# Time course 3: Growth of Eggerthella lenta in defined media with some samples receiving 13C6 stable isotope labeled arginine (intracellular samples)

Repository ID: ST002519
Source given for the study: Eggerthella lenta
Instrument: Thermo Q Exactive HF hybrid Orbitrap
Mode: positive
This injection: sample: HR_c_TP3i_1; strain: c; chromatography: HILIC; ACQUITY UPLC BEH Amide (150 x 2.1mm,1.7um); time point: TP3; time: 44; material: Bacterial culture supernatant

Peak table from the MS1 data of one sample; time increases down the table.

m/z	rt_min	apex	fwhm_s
315.265	4.26	4.1e4	6
278.186	4.26	4.0e4	5
77.039	4.28	5.4e5	4
198.177	4.28	2.6e5	5
144.989	4.28	5.9e4	5
160.133	4.28	5.0e4	7
221.994	4.28	4.7e4	11
194.159	4.28	4.6e4	5
146.027	4.28	4.0e4	5
332.209	4.29	6.5e5	22
130.086	4.29	3.8e5	10
96.961	4.29	1.4e5	5
198.196	4.29	7.9e4	10
231.130	4.29	6.6e4	9
60.058	4.29	5.6e4	3
176.128	4.30	7.0e4	7
73.084	4.30	4.3e4	46
309.895	4.30	4.2e4	13
141.989	4.30	7.0e4	10
290.196	4.30	4.8e4	7
313.144	4.31	5.7e4	46
215.105	4.32	1.1e5	7
140.967	4.32	6.3e4	6
214.032	4.33	3.0e5	12
141.967	4.33	1.8e5	6
214.123	4.33	8.7e4	7
141.927	4.33	8.2e4	15
152.071	4.33	7.4e4	10
196.119	4.33	7.3e4	18
147.952	4.33	6.7e4	14
182.939	4.33	6.4e4	23
300.202	4.33	5.9e4	26
190.123	4.33	5.5e4	58
125.090	4.33	5.4e4	7
184.064	4.33	4.8e4	4
164.107	4.33	4.3e4	45
159.121	4.34	2.1e5	204
385.125	4.34	1.3e5	15
197.168	4.34	1.1e5	11
213.869	4.34	3.9e4	5
214.145	4.35	2.9e5	5
256.176	4.35	4.6e4	13
217.098	4.36	6.3e4	21
214.211	4.37	5.5e4	9
60.057	4.37	4.8e4	9
344.228	4.37	4.7e4	10
453.344	4.37	4.3e4	10
103.131	4.37	4.2e4	11
237.233	4.38	1.1e5	11
184.989	4.38	1.0e5	17
196.156	4.38	9.6e4	7
139.076	4.38	6.1e4	11
227.220	4.38	5.7e4	6
99.969	4.38	4.3e4	5
154.123	4.38	4.1e4	8
230.248	4.39	7.7e4	21
277.860	4.39	4.4e4	5
214.204	4.40	4.7e4	9
144.989	4.41	6.8e4	4
104.107	4.41	6.1e4	9
223.054	4.41	4.7e4	22
462.147	4.41	4.2e4	26
126.111	4.41	3.9e4	7
141.952	4.43	2.1e5	14
165.103	4.43	1.6e5	7
198.177	4.44	2.8e5	14
74.095	4.44	2.1e5	2
197.168	4.44	9.2e4	7
182.973	4.44	8.0e4	15
214.132	4.44	7.3e4	14
213.212	4.45	1.3e5	6
196.222	4.45	6.0e4	7
183.032	4.45	5.5e4	14
294.862	4.45	4.9e4	6
214.060	4.46	9.9e4	5
232.114	4.46	7.2e4	5
214.043	4.46	7.1e4	7
183.001	4.46	6.3e4	7
432.823	4.46	5.8e4	10
227.175	4.46	5.3e4	10
120.056	4.46	4.9e4	7
206.067	4.46	4.8e4	8
343.212	4.46	4.8e4	37
336.312	4.46	4.3e4	4
400.822	4.46	4.3e4	6
241.228	4.46	4.0e4	4
441.788	4.46	2.1e5	7
112.956	4.46	1.9e5	17
101.107	4.46	1.8e5	8
111.055	4.46	1.1e5	25
215.104	4.46	1.0e5	9
197.168	4.46	9.4e4	4
184.989	4.46	8.4e4	2
140.967	4.46	7.4e4	11
182.941	4.46	7.0e4	9
220.170	4.46	6.0e4	150
233.122	4.46	6.0e4	27
97.965	4.46	5.4e4	19
110.060	4.46	5.3e4	25
75.094	4.46	5.1e4	15
